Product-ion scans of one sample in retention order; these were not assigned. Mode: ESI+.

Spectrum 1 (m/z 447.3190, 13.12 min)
strong (>30%): 407.3191 407.3403
medium (5-30%): 166.0584 201.0669 248.1936 361.3297 405.3299 406.3228 407.2441 429.3035

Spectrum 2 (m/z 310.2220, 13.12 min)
strong (>30%): 186.1268 225.1522 266.0959 267.1141 280.2112 292.1219
medium (5-30%): 171.1058 186.1187 281.1327 294.2408

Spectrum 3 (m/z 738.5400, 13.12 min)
strong (>30%): 738.5477
medium (5-30%): 138.0948 142.0328 227.1626 255.2299 283.2623 467.3752
weak (<5%): 338.2613 410.3493 605.3215

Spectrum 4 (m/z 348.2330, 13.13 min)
strong (>30%): 348.2370
medium (5-30%): 153.0752 202.9485 208.1108 234.8425 240.1849 246.7502 251.1262 264.1748 277.1887

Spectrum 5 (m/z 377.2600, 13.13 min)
strong (>30%): 55.0258 133.1024 162.1481 163.0574 177.0772 205.1224 235.2138 296.3031 316.2203 327.3273

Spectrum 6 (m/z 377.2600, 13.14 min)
strong (>30%): 149.0357 158.0788 163.0574 164.0695 177.0739 191.0856 214.1323 217.1939 233.1354 247.9868

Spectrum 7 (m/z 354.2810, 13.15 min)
strong (>30%): 69.0771 102.0890 130.1271 225.0759 284.2943 284.3061 316.1223
medium (5-30%): 133.1034 165.0973 314.2660

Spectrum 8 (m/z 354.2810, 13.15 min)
strong (>30%): 81.0685 131.0531 207.9580 221.0611 230.1655 264.1809 284.2928 294.1851 337.2087 337.2887

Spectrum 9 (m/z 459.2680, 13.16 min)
strong (>30%): 329.1580 385.2201
medium (5-30%): 179.0524 253.1246 273.0970 330.1642 386.2198 419.3403
weak (<5%): 386.2366

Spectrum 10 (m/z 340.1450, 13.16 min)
strong (>30%): 284.1113
medium (5-30%): 228.0484 268.0820 284.1287 285.1151 313.2650 324.1558 325.1460
weak (<5%): 284.2936

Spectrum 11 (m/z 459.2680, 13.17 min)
strong (>30%): 329.1585 385.2185
medium (5-30%): 273.0952 330.1625 386.2237 419.3386
weak (<5%): 179.0535

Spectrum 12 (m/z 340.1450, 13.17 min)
strong (>30%): 284.1111
medium (5-30%): 228.0566 268.0831 324.1455
weak (<5%): 58.0757 256.1150

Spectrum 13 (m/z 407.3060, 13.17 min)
strong (>30%): 109.1053 119.0628 137.1333 147.1134 161.1390 189.1714 215.1577 233.2281 357.3473
medium (5-30%): 191.1872

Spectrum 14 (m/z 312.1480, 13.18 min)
strong (>30%): 109.0713 187.1502 223.1535 240.1804 255.0997 255.1088 256.1129 261.1771 268.1155 270.1333

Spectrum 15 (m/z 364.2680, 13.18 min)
strong (>30%): 261.1649 263.1206 278.1913 364.2675
medium (5-30%): 135.0354 135.1210 149.1342 176.1475 277.1470 292.2188

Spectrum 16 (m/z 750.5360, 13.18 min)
strong (>30%): 750.5407
medium (5-30%): 117.0924 594.4661 601.6923 705.5031 732.4605 735.2578
weak (<5%): 237.1164 612.4018 668.4544

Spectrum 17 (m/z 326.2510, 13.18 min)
strong (>30%): 93.0689 163.0811 184.1996 266.2018 284.0287 285.2989 310.1783 326.2547
medium (5-30%): 123.1184 217.1888

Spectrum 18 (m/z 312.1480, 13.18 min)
strong (>30%): 200.1417 240.0830 241.0900 241.1004 242.0998 269.2177 296.1659
medium (5-30%): 198.1256 199.1356 212.1456

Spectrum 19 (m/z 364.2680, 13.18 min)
strong (>30%): 257.2291 315.3082 364.2672
medium (5-30%): 185.1047 193.0951 196.1247 235.1447 249.1092 279.1279 291.1650

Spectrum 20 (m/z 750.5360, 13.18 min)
strong (>30%): 750.5249
medium (5-30%): 193.2045 214.1155 306.1440 417.2780 479.2795 497.1370 506.8337 520.2816 645.4715

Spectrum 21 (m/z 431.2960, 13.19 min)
strong (>30%): 145.0290 177.0520 177.0597 391.3110 431.3003
medium (5-30%): 81.0738 246.1377 343.0473 390.2888 413.3297

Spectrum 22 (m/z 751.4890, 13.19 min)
strong (>30%): 751.4832
medium (5-30%): 163.1375 445.3212 563.3207 590.3781 608.4954
weak (<5%): 175.1316 392.2255 566.0579 711.3870

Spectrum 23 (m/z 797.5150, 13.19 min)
strong (>30%): 797.5223
medium (5-30%): 177.1045
weak (<5%): 305.1664 400.2837 443.1862 482.3100 504.2623 735.5564 735.6047 790.0058

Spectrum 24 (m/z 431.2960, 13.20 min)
strong (>30%): 177.0540
medium (5-30%): 81.0700 137.0585 145.0300 151.0576 178.0624 204.0964 281.2473 390.2918 391.3030

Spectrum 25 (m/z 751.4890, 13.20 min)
strong (>30%): 167.1805 433.4006 437.2769 451.2410 453.9186 510.6083 581.2775 582.5533 609.3509 714.6035

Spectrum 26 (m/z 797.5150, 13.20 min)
strong (>30%): 797.5032
medium (5-30%): 176.0943
weak (<5%): 193.1306 331.1122 378.1868 417.3163 494.2446 520.3009 642.4354 643.3759

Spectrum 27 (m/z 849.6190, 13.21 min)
strong (>30%): 849.6194
medium (5-30%): 115.0746 252.1599 621.4389
weak (<5%): 116.1093 222.1365 392.7223 482.5542 505.3242 832.5422

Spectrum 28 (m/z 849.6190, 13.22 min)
strong (>30%): 849.6265
medium (5-30%): 231.1584 273.1876 339.2361 368.9601 388.2660 425.1617 441.3092 698.8973
weak (<5%): 764.9429

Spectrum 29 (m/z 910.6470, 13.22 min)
strong (>30%): 299.2622 387.2655 387.2831 443.3448 893.5344
medium (5-30%): 390.2844 433.1702 558.1006 812.6360 867.5323

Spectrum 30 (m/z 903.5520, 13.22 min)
strong (>30%): 903.5611
medium (5-30%): 572.4968
weak (<5%): 399.3186 472.2534 524.6937 561.3699 763.4307 788.0327 882.0759 887.4141

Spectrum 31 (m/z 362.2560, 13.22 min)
strong (>30%): 93.0717 165.1697 177.1696 188.0786 212.1525 230.1021 265.1913 279.0523 305.2224 362.2579

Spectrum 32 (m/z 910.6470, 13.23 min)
strong (>30%): 271.1649 280.1842 387.2736 549.3229 581.3724 667.5226 685.5490 798.5413 815.0583 894.0218

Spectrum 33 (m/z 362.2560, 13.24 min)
strong (>30%): 121.1045 149.0483 151.0595 161.1359 163.0644 187.1539 239.1367 266.1575 291.1223 293.2009

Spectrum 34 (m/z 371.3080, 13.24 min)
strong (>30%): 73.0484 266.9983 267.0101 281.0609
medium (5-30%): 95.0878 173.1365 245.1894 267.9982 285.0125 355.0778

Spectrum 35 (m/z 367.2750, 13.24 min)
strong (>30%): 165.9796 199.9655 285.3001
medium (5-30%): 109.0992 147.1215 165.9739 199.9789 204.1596 284.2977 286.3057

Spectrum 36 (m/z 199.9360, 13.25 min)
strong (>30%): 123.0155 165.9781 166.9869
medium (5-30%): 103.0613 109.0065 122.0063 165.9872 170.0956 182.1127 184.0376

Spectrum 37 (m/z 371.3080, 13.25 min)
strong (>30%): 67.0615 266.9943 267.0063
medium (5-30%): 95.0871 147.1250 167.0774 175.0562 268.0017 276.1845 371.3118

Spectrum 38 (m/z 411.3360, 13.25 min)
strong (>30%): 147.1088 175.1139 393.3528 394.3555
medium (5-30%): 109.1094 117.0689 121.1029 171.1138 261.2583 371.3354

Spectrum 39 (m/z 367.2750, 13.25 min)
strong (>30%): 285.2988
medium (5-30%): 199.9672 284.2904 286.3029
weak (<5%): 231.1127

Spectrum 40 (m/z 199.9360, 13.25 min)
strong (>30%): 165.9797 166.9859
medium (5-30%): 109.0110 129.0780 166.9958 167.9931 186.0811
weak (<5%): 122.0098

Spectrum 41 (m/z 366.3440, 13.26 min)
strong (>30%): 284.2948
medium (5-30%): 285.2983

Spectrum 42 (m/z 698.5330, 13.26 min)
strong (>30%): 264.2614 518.4890 518.5126 520.5140 536.5059 537.5081
medium (5-30%): 264.2764 305.2638 325.2321 463.2999

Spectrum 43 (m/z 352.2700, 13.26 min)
strong (>30%): 204.1837 252.1784 352.2685
medium (5-30%): 91.0555 109.1026 123.1234 163.1573 280.0955 280.2010 281.0954

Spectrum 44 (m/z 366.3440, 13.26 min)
strong (>30%): 284.2953
medium (5-30%): 285.2991

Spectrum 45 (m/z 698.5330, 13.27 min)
strong (>30%): 264.2709 301.0750 445.2550 488.3729 506.5090 518.4894 536.5132 655.4487 681.5617
medium (5-30%): 489.2799

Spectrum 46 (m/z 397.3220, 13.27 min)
strong (>30%): 97.1035 109.1012 109.1087 111.1220 137.1308
medium (5-30%): 95.0867 133.0668 161.1023 191.1767 257.2012

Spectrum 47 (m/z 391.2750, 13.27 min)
strong (>30%): 129.0610 145.1112 149.0226 149.0341 163.0610 177.0716 373.3057
medium (5-30%): 205.1046 219.1266 391.2733

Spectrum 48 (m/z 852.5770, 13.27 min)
strong (>30%): 852.5798
medium (5-30%): 371.1114
weak (<5%): 175.1435 237.0803 279.0901 429.0993 430.1074 473.3452 625.2548 829.8049

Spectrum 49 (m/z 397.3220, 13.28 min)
strong (>30%): 83.0922 95.0829 123.1203 315.2754 397.3273
medium (5-30%): 71.0925 97.1018 109.0998 137.1325 259.1186

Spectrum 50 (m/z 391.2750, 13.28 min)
strong (>30%): 124.1239 149.0234 163.0598 165.0793 177.0710 179.0788 229.1994 231.2117 235.1618 243.2059

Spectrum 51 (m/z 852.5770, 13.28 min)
strong (>30%): 852.5789
weak (<5%): 166.9310 240.0948 341.0133 355.0794 407.3262 429.0854 446.8892 547.3245 835.7050

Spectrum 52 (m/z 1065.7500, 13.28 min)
strong (>30%): 301.2018 606.2384 625.8611 668.3506 737.2748 774.7482 790.1920 852.5849 1025.9084 1060.3105

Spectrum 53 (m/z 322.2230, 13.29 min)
strong (>30%): 209.1242 210.1282 224.1456 237.1517 250.1626 251.1577 265.1887 281.0443 292.2111 308.2324

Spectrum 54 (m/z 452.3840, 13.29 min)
strong (>30%): 128.0710 182.1544 210.1478 210.1575
medium (5-30%): 100.0755 111.0407 145.1027 182.1663 232.0503 411.3540

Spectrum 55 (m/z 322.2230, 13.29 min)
strong (>30%): 322.2187
medium (5-30%): 208.1227 210.1282 224.1393 248.8158 251.1670 265.1898 266.1928 282.0536 293.2117

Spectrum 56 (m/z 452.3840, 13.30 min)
strong (>30%): 182.1575 210.1470 210.1567
medium (5-30%): 100.1117 101.0722 110.0618 111.0506 128.0672 128.0765 413.2767

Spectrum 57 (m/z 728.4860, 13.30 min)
strong (>30%): 728.4965
weak (<5%): 453.4130 501.6583 515.1889 560.3045 577.0218 582.9922 599.1764 669.4959 686.5605

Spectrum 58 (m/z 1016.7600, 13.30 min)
strong (>30%): 227.1989 1016.7610
medium (5-30%): 998.6389
weak (<5%): 279.2280 359.2816 633.9890 650.4450 654.1206 803.1234 843.4933

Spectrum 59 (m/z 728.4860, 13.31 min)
strong (>30%): 728.4929
weak (<5%): 117.0878 271.0635 305.2412 400.2337 499.2617 532.3607 568.3660 591.4365 710.4540

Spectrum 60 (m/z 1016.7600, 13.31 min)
strong (>30%): 227.1991 227.2100 229.1983
medium (5-30%): 271.2268 271.2375 448.0673 569.3730 601.4248 773.5529 931.2451

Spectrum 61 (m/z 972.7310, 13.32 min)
strong (>30%): 227.2017 972.7194
weak (<5%): 359.2740

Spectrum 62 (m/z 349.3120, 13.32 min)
strong (>30%): 71.0878 111.1227 121.1101 209.1293 221.1132 236.1562 274.0969 306.1971 307.1848 331.3443

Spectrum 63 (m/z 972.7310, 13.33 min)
strong (>30%): 972.7219
medium (5-30%): 227.2002 228.2073
weak (<5%): 73.0690 271.2344

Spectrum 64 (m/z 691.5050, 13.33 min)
strong (>30%): 283.2591 289.1574 414.2872 420.1585 433.3277 490.3915 558.3065 568.8504 647.4194 689.6443

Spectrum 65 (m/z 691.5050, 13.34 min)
strong (>30%): 691.5114
medium (5-30%): 194.1256
weak (<5%): 59.0508 433.3038 437.1386 442.8327 455.1685 528.4338 600.1322 649.0748

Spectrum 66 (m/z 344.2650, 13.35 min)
strong (>30%): 234.1881 273.2030 273.2181 274.2157
medium (5-30%): 93.0707 157.1129 235.1318 243.1242 275.1707 287.1762

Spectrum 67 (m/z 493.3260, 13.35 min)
strong (>30%): 327.2536
medium (5-30%): 328.2547 349.2464 453.3186
weak (<5%): 349.2295

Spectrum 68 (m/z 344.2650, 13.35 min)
strong (>30%): 272.2022 273.2180
medium (5-30%): 105.0165 116.0549 175.0631 247.2136 286.1509 287.1097 301.1881 329.2182

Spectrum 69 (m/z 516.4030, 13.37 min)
strong (>30%): 104.9967 162.1281 267.2236 297.2404 319.2411 389.2484 443.2098 476.4153 488.3997 516.3997

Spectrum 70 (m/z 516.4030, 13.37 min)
strong (>30%): 475.3264 475.3924 476.4095
medium (5-30%): 122.0591 122.1044 133.0888 283.2582 311.1193 456.4337 477.4112

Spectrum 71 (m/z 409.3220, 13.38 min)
strong (>30%): 95.0890 109.1010 115.0655 121.1013 135.1122 163.1564 357.3530 369.3249
medium (5-30%): 151.1473 177.1608

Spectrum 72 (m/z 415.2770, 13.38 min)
strong (>30%): 81.0360 81.0726 95.0928 97.0984 109.1024 123.1230 152.0449 177.0799 231.1225 373.3429

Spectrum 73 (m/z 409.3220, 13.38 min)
strong (>30%): 81.0688 85.1010 95.0847 109.0954 109.1013 111.1166 123.1163 135.1120 167.1869 369.3178

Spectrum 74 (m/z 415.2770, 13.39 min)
strong (>30%): 95.0841 95.0926 131.0885 188.0909 198.1458 209.1211 259.1515 327.2171 342.2569 397.2991

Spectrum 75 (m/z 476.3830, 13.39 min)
strong (>30%): 107.0894 149.1334 163.0787 220.1647 227.1018 293.1928 310.2477 435.3246 435.3708 441.3766

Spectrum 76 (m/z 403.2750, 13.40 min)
strong (>30%): 175.0573 189.0759 205.1027 217.1955 219.2174 259.1529 280.1838 287.1758 353.3267 403.2790

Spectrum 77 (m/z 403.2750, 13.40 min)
strong (>30%): 123.1215 137.1351 175.0585 177.0748 180.1236 205.1035 217.1039 331.0924 363.1629 403.2710

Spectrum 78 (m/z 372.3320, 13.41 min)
strong (>30%): 139.0366 149.0921 167.1143 201.0931 203.1858 214.1477 225.1121 258.2185 261.1334 300.2679

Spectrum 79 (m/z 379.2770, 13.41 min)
strong (>30%): 95.0963 98.9884 100.0765 115.0545 121.1000 191.1851 289.1006 290.3017 298.3285 361.2839

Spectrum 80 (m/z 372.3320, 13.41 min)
strong (>30%): 79.0560 105.0372 139.0511 176.1525 214.1561 234.2715 242.2007 244.2060 249.1948 268.9868

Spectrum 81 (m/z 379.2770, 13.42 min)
strong (>30%): 95.0837 98.9863 107.0855 117.0730 173.1443 201.1411 298.3126 306.1771 319.1490 330.3300

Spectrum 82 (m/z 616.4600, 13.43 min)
strong (>30%): 327.2548
medium (5-30%): 328.2618
weak (<5%): 201.1177

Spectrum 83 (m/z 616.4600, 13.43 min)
strong (>30%): 327.2552
medium (5-30%): 111.0454 129.0539 201.1069 328.2504 328.2639 345.2434 560.5013 575.3954 598.5401

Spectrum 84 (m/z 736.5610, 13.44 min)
strong (>30%): 276.2714 538.4948 556.5081 557.5063
medium (5-30%): 259.2447 277.2736 526.4983 539.5003 574.5276 736.5562

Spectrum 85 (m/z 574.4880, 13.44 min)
strong (>30%): 276.2679 276.2811 280.2649 392.3465 538.5065
medium (5-30%): 237.1176 277.2770 294.2857 428.4419 574.4813

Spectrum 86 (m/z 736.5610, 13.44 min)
strong (>30%): 276.2661 280.2690 538.5052 539.4991 556.5123 557.5124 736.5656
medium (5-30%): 276.2809 558.5236 574.5146

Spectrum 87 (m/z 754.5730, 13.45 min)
strong (>30%): 376.3228 538.5039 556.5145 557.5183 574.5225
medium (5-30%): 276.2667 277.2796 538.4893 575.5305 736.5878

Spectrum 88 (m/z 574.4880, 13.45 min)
strong (>30%): 264.2604 276.2660 276.2798 277.2745 280.2700 289.0564 292.2758 510.5143 511.4995 538.4947

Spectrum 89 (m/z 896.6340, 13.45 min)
strong (>30%): 387.2741 401.2920
medium (5-30%): 145.0528 225.2229 299.2634 369.2603 383.2763 388.2817 402.2896 402.3078

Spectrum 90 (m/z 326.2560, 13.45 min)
strong (>30%): 171.1117 227.0573 230.0833 255.1100 285.1165
medium (5-30%): 185.0954 201.1527 268.1144 296.1458 310.3125

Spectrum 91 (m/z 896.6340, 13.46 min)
strong (>30%): 387.2747 401.2891
medium (5-30%): 127.0458 369.2613 369.3030 383.2750 383.2942 388.2822 401.3088 402.3086

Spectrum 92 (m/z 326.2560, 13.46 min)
strong (>30%): 148.0909 158.0992 215.1709 236.1393 240.0788 241.0922 244.0844 253.1032 282.1351 298.1751

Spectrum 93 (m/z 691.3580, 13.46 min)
strong (>30%): 691.3674
weak (<5%): 123.0684 261.0980 329.2607 415.0569 427.3636 482.3141 592.6289 654.9924 656.5364

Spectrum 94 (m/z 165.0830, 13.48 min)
strong (>30%): 124.0875
medium (5-30%): 83.0610 95.0325 103.0615 115.0571 117.0539 131.0728 139.0535 150.0222 165.0797

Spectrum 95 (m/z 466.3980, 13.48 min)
strong (>30%): 128.0686 210.1496
medium (5-30%): 105.0729 111.0434 128.0760 182.1490 211.1611 425.2805
weak (<5%): 100.0726

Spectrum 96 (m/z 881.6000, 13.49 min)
strong (>30%): 881.5977
weak (<5%): 307.2104 441.2945 463.3718 625.3619 645.4880 769.9149 798.3255 837.4711 878.4470

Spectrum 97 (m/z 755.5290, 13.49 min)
strong (>30%): 59.0464 117.0884 118.0972 175.1351 215.1379 215.1602 273.1853 351.2062 528.2719 601.3755

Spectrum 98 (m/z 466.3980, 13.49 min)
strong (>30%): 128.0729 210.1510
medium (5-30%): 100.0750 100.0808 100.1104 101.0591 111.0470 182.1593 211.1533 318.2032

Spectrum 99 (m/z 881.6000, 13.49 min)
strong (>30%): 881.5940
weak (<5%): 227.1953 293.1832 398.2796 587.4896 599.6947 653.9731 672.4702 741.4379 853.0836

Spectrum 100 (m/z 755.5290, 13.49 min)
strong (>30%): 117.0917 179.0746 233.1727 244.1648 280.2762 399.3292 545.3719 589.5012 710.6100 755.5363

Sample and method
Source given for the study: cover crops
Preparation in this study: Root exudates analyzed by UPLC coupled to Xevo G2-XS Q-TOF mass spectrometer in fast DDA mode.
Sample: material: root exudate
Title: CoverCrop RootExudates LCMS/MS DDA
Repository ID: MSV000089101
